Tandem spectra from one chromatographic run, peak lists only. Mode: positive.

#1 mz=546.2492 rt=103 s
{157.0931, 252};
{185.0937, 295};
{187.1107, 207};
{215.1405, 181};
{226.1199, 93};
{230.1152, 93};
{235.0914, 547};
{309.0760, 93};
{332.1441, 999};
{333.1457, 205}

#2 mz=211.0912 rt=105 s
{86.0949, 26};
{167.0535, 41};
{168.0692, 999};
{169.0747, 74};
{181.0871, 46};
{182.0761, 89};
{183.0928, 247};
{184.0937, 57};
{196.0650, 490};
{197.0693, 142}

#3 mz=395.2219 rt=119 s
{86.0949, 195};
{110.0746, 559};
{111.0737, 218};
{155.0953, 283};
{196.1132, 195};
{217.1160, 293};
{249.0982, 325};
{266.1256, 999};
{328.1374, 208};
{339.1951, 182}

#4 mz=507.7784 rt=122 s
{98.0575, 220};
{155.0900, 532};
{217.1178, 999};
{237.1150, 281};
{246.1156, 262};
{266.1284, 432};
{300.1382, 231};
{314.1690, 918};
{365.1807, 224};
{474.1994, 440}

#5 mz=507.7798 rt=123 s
{217.1195, 999};
{237.1114, 297};
{266.1222, 523};
{314.1694, 904};
{328.1840, 285};
{345.1703, 388};
{346.1515, 264};
{363.1788, 505};
{473.2287, 290};
{474.2081, 663}

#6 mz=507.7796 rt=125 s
{110.0712, 303};
{191.0812, 409};
{208.1086, 368};
{217.1180, 999};
{235.1169, 313};
{266.1281, 476};
{314.1718, 645};
{346.1541, 353};
{363.1772, 309};
{474.2132, 307}

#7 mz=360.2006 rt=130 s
{87.1033, 126};
{104.0565, 189};
{120.0798, 180};
{159.0615, 120};
{168.0768, 123};
{201.1213, 180};
{208.1099, 154};
{229.1550, 999};
{230.1550, 145};
{249.1050, 123}

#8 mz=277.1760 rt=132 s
{70.0679, 405};
{84.0455, 272};
{86.0962, 434};
{130.0524, 421};
{147.0791, 313};
{169.1330, 421};
{183.1485, 999};
{211.1417, 529};
{227.1122, 189};
{244.1324, 173}

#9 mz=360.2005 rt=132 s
{70.0674, 108};
{104.0543, 163};
{181.0924, 181};
{183.1423, 163};
{229.1556, 999};
{230.1539, 214};
{242.1026, 82};
{247.1137, 93};
{263.1418, 141};
{277.1249, 99}

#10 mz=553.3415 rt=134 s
{147.0768, 208};
{183.1502, 120};
{211.1435, 160};
{227.1030, 42};
{229.1577, 45};
{244.1303, 999};
{245.1315, 145};
{246.1361, 31};
{310.2125, 35};
{343.1991, 31}

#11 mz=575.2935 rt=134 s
{211.1369, 182};
{217.1309, 885};
{218.1358, 146};
{226.1216, 392};
{234.1020, 157};
{245.1286, 719};
{246.1322, 144};
{331.1588, 470};
{342.1854, 180};
{428.2167, 999}

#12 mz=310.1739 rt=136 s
{70.0658, 699};
{84.0817, 360};
{104.0554, 384};
{120.0842, 470};
{130.0852, 339};
{147.1147, 645};
{217.1337, 714};
{218.1401, 252};
{244.1667, 999};
{300.1680, 313}

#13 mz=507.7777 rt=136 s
{86.0951, 232};
{110.0753, 225};
{155.0911, 409};
{191.0876, 211};
{217.1196, 999};
{312.1951, 211};
{314.1699, 890};
{346.1468, 242};
{363.1733, 245};
{474.2075, 293}

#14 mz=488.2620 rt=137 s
{70.0665, 256};
{120.0822, 390};
{147.0728, 246};
{217.1359, 938};
{244.1303, 999};
{245.1164, 387};
{261.1325, 132};
{341.1843, 828};
{342.1713, 202};
{392.1848, 136}

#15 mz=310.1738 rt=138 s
{70.0672, 506};
{84.0785, 202};
{104.0561, 526};
{120.0813, 363};
{147.1133, 692};
{209.1297, 245};
{217.1325, 739};
{226.1521, 268};
{244.1641, 999};
{245.1619, 383}

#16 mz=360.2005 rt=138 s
{70.0655, 113};
{104.0530, 148};
{181.0970, 40};
{183.1478, 78};
{201.1020, 56};
{211.1442, 37};
{229.1554, 999};
{230.1589, 119};
{247.1168, 41};
{263.1486, 56}

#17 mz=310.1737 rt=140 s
{70.0671, 436};
{84.0802, 200};
{104.0529, 228};
{120.0815, 265};
{130.0886, 130};
{147.1135, 166};
{217.1346, 648};
{226.1543, 147};
{244.1636, 999};
{245.1700, 245}

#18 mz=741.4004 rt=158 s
{155.0840, 340};
{183.1440, 300};
{230.1127, 999};
{245.1287, 533};
{337.2206, 490};
{365.2143, 446};
{440.2526, 306};
{484.2936, 453};
{512.2865, 579};
{741.3911, 273}

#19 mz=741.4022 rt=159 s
{155.0816, 360};
{183.1502, 162};
{217.1325, 170};
{230.1147, 999};
{337.2273, 344};
{365.2175, 430};
{484.2920, 274};
{512.2913, 384};
{513.2884, 172};
{741.3953, 359}

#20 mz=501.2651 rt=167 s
{155.0817, 312};
{183.1479, 266};
{204.1369, 275};
{213.0878, 379};
{217.1359, 188};
{230.1146, 999};
{233.1275, 217};
{240.1706, 178};
{252.1347, 349};
{337.2277, 487}

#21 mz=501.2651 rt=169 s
{155.0809, 326};
{213.0822, 150};
{217.1349, 222};
{224.1421, 144};
{229.0984, 257};
{230.1117, 999};
{233.1267, 186};
{245.1307, 199};
{261.1293, 228};
{365.2180, 148}

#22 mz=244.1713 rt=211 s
{118.0657, 59};
{159.0662, 360};
{160.0779, 120};
{172.0720, 133};
{184.0713, 120};
{185.0793, 66};
{186.0889, 50};
{197.0872, 50};
{242.1632, 66};
{244.1706, 999}

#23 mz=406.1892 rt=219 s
{174.0626, 77};
{175.0629, 121};
{184.9845, 88};
{249.1254, 82};
{274.1454, 203};
{276.1560, 999};
{277.1653, 190};
{334.6996, 82};
{388.1589, 77};
{406.1886, 273}

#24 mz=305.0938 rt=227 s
{159.0666, 350};
{172.0751, 169};
{173.0799, 123};
{175.0668, 166};
{176.0674, 123};
{183.0647, 272};
{198.0868, 131};
{202.0943, 175};
{212.1105, 178};
{286.1794, 999}

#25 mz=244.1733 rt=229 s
{159.0686, 301};
{160.0735, 40};
{168.0818, 22};
{172.0759, 167};
{173.0798, 25};
{184.0764, 183};
{185.0844, 70};
{186.0855, 26};
{242.1532, 100};
{244.1704, 999}

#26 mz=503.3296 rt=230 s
{159.0617, 52};
{242.1538, 396};
{243.1652, 48};
{244.1704, 999};
{245.1758, 226};
{258.1345, 67};
{260.1655, 878};
{261.1656, 155};
{266.1580, 50};
{465.2022, 57}

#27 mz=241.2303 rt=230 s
{130.0679, 83};
{159.0686, 999};
{160.0752, 45};
{168.0808, 171};
{170.0580, 44};
{172.0767, 269};
{173.0866, 58};
{184.0762, 805};
{185.0839, 410};
{186.0869, 99}

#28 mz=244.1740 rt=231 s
{158.0603, 26};
{159.0690, 546};
{160.0727, 55};
{172.0770, 190};
{173.0818, 50};
{174.0877, 13};
{242.1512, 15};
{244.1716, 999}

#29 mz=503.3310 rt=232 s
{159.0695, 62};
{202.8017, 31};
{207.0904, 31};
{241.2306, 41};
{242.1557, 27};
{244.1693, 999};
{245.1739, 133};
{260.1661, 456};
{261.1630, 114};
{315.1457, 24}

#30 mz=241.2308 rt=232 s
{130.0641, 30};
{131.9794, 27};
{145.0511, 38};
{159.0679, 999};
{160.0786, 46};
{172.0780, 270};
{173.0883, 24};
{184.0728, 77};
{185.0850, 94};
{186.0925, 45}

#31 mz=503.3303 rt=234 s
{163.1145, 51};
{244.1706, 999};
{245.1718, 110};
{260.1637, 636};
{261.1631, 100};
{282.1453, 64};
{306.1248, 58};
{357.1139, 46};
{374.0151, 53};
{447.1639, 46}

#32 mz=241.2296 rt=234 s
{158.0823, 72};
{159.0689, 999};
{161.0776, 69};
{162.0579, 69};
{168.0768, 209};
{172.0771, 480};
{184.0783, 369};
{185.0875, 330};
{186.0884, 176};
{199.1061, 101}

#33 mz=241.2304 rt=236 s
{116.0524, 143};
{159.0671, 999};
{168.0852, 228};
{172.0771, 573};
{184.0751, 906};
{185.0802, 279};
{198.0913, 209};
{202.0764, 166};
{211.0722, 112};
{239.2450, 120}

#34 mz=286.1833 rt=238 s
{158.0627, 147};
{159.0660, 213};
{175.0612, 268};
{183.0648, 268};
{184.0755, 338};
{185.0883, 258};
{188.0659, 145};
{198.0892, 419};
{212.1069, 122};
{286.1824, 999}

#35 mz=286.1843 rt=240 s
{158.0561, 203};
{159.0676, 280};
{172.0738, 182};
{183.0710, 195};
{184.0763, 457};
{198.0900, 404};
{199.0988, 135};
{212.1065, 125};
{240.1341, 126};
{286.1801, 999}

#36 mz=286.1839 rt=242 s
{146.0603, 253};
{159.0683, 385};
{172.0746, 243};
{175.0609, 165};
{183.0670, 274};
{184.0751, 755};
{185.0808, 202};
{186.0594, 186};
{198.0899, 825};
{286.1810, 999}

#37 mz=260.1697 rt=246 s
{146.0611, 78};
{147.0689, 103};
{159.0685, 90};
{162.0549, 25};
{172.0759, 44};
{175.0640, 622};
{176.0681, 82};
{186.0898, 24};
{188.0717, 88};
{260.1666, 999}

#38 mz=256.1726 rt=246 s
{146.0607, 279};
{147.0708, 189};
{159.0695, 846};
{160.0681, 159};
{172.0773, 438};
{173.0818, 259};
{175.0628, 999};
{184.0762, 747};
{185.0895, 216};
{186.0554, 916}

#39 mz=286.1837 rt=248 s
{158.0583, 226};
{159.0660, 361};
{162.0566, 162};
{172.0753, 288};
{175.0626, 117};
{183.0665, 117};
{184.0749, 314};
{185.0799, 205};
{198.0898, 448};
{286.1794, 999}

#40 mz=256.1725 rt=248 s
{147.0689, 247};
{159.0685, 770};
{172.0749, 548};
{174.0529, 292};
{175.0630, 999};
{184.0763, 556};
{185.0874, 352};
{186.0606, 709};
{188.0707, 183};
{256.1717, 672}

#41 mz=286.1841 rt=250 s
{158.0608, 230};
{159.0681, 683};
{162.0544, 191};
{172.0759, 354};
{183.0678, 170};
{184.0751, 560};
{185.0840, 220};
{186.0844, 188};
{198.0904, 631};
{286.1810, 999}

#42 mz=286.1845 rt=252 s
{158.0604, 218};
{159.0695, 993};
{160.0724, 172};
{162.0543, 227};
{172.0772, 430};
{184.0734, 706};
{185.0822, 246};
{186.0865, 195};
{198.0906, 999};
{212.1063, 171}

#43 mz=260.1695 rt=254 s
{146.0603, 73};
{147.0681, 107};
{159.0684, 25};
{175.0642, 599};
{176.0665, 58};
{186.0596, 25};
{188.0700, 99};
{189.0773, 24};
{258.1571, 18};
{260.1668, 999}

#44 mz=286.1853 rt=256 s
{158.0612, 262};
{159.0676, 856};
{162.0552, 314};
{172.0761, 446};
{183.0694, 178};
{184.0754, 879};
{185.0833, 180};
{186.0845, 257};
{198.0915, 999};
{199.0957, 163}

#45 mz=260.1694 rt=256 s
{146.0604, 82};
{147.0675, 80};
{175.0631, 529};
{176.0667, 60};
{186.0560, 84};
{188.0703, 69};
{189.0760, 29};
{202.0845, 24};
{258.1498, 68};
{260.1657, 999}

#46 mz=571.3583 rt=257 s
{159.0695, 82};
{209.0949, 52};
{212.1012, 52};
{224.0735, 57};
{286.1827, 999};
{287.0236, 61};
{287.1826, 331};
{288.2004, 280};
{480.7271, 57};
{553.3091, 55}

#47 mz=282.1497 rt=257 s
{158.0554, 174};
{159.0672, 238};
{172.0743, 540};
{184.0765, 380};
{185.0824, 156};
{198.0922, 999};
{199.0971, 156};
{200.0727, 217};
{212.1086, 174};
{278.9317, 156}

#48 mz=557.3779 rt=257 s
{185.0796, 93};
{269.2589, 52};
{270.1874, 634};
{271.1906, 158};
{272.1986, 506};
{286.1802, 999};
{287.1839, 118};
{288.1930, 276};
{358.0058, 49};
{393.1654, 50}

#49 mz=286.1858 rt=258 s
{158.0599, 141};
{159.0682, 369};
{162.0558, 120};
{172.0758, 183};
{183.0687, 123};
{184.0757, 453};
{185.0819, 123};
{198.0925, 583};
{212.1076, 91};
{286.1823, 999}

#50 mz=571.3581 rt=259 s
{156.0852, 24};
{172.0780, 30};
{198.0922, 22};
{286.1802, 999};
{287.1816, 137};
{288.1941, 158};
{289.1963, 39}

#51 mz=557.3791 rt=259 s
{186.0813, 52};
{270.1857, 999};
{271.1867, 200};
{272.2030, 535};
{273.1985, 155};
{274.1812, 76};
{284.2049, 70};
{286.1796, 977};
{287.1846, 267};
{288.1962, 366}

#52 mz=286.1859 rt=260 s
{158.0598, 175};
{159.0684, 678};
{162.0565, 183};
{172.0759, 250};
{183.0676, 208};
{184.0763, 559};
{185.0826, 136};
{186.0870, 121};
{198.0916, 659};
{286.1823, 999}

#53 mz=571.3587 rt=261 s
{198.0872, 39};
{202.0889, 26};
{270.1764, 60};
{286.1802, 999};
{287.1839, 116};
{288.1924, 319};
{289.1956, 32};
{314.2073, 32};
{351.0807, 28};
{414.4389, 27}

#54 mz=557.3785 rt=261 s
{159.0696, 77};
{270.1857, 999};
{271.1907, 100};
{272.2007, 801};
{273.2047, 87};
{284.2048, 58};
{285.2050, 60};
{286.1794, 843};
{287.1818, 163};
{288.1993, 336}

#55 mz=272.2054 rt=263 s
{159.0684, 358};
{160.0723, 40};
{172.0755, 150};
{173.0812, 48};
{184.0757, 299};
{185.0824, 155};
{186.0889, 63};
{198.0920, 32};
{270.1861, 470};
{272.2022, 999}

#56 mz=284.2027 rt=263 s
{158.0598, 354};
{159.0681, 996};
{172.0769, 482};
{175.0619, 222};
{183.0688, 340};
{184.0750, 999};
{185.0842, 196};
{198.0924, 831};
{212.1072, 216};
{284.1994, 343}

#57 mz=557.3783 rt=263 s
{185.0795, 90};
{270.1840, 848};
{271.1863, 240};
{272.2005, 999};
{273.2024, 138};
{286.1808, 350};
{287.1943, 124};
{288.1936, 961};
{289.1968, 159};
{300.1952, 177}

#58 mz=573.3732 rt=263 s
{163.0575, 61};
{213.1235, 80};
{284.1986, 119};
{286.1784, 531};
{287.1732, 141};
{288.1980, 999};
{289.2018, 213};
{300.1912, 84};
{480.3217, 68};
{489.5719, 75}

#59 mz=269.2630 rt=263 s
{159.0691, 491};
{160.0718, 35};
{168.0813, 112};
{172.0761, 317};
{173.0815, 60};
{183.0669, 35};
{184.0765, 999};
{185.0826, 560};
{186.0905, 133};
{198.0909, 109}

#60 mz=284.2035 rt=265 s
{159.0681, 999};
{160.0741, 200};
{162.0543, 188};
{172.0780, 389};
{175.0667, 167};
{183.0678, 267};
{184.0758, 623};
{185.0842, 166};
{198.0919, 737};
{284.2010, 897}

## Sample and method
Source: Pseudomonas aeruginosa
Mass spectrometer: microTOF LC
Strain: PA14
Extract: ethyl acetate/methanol
Genotype: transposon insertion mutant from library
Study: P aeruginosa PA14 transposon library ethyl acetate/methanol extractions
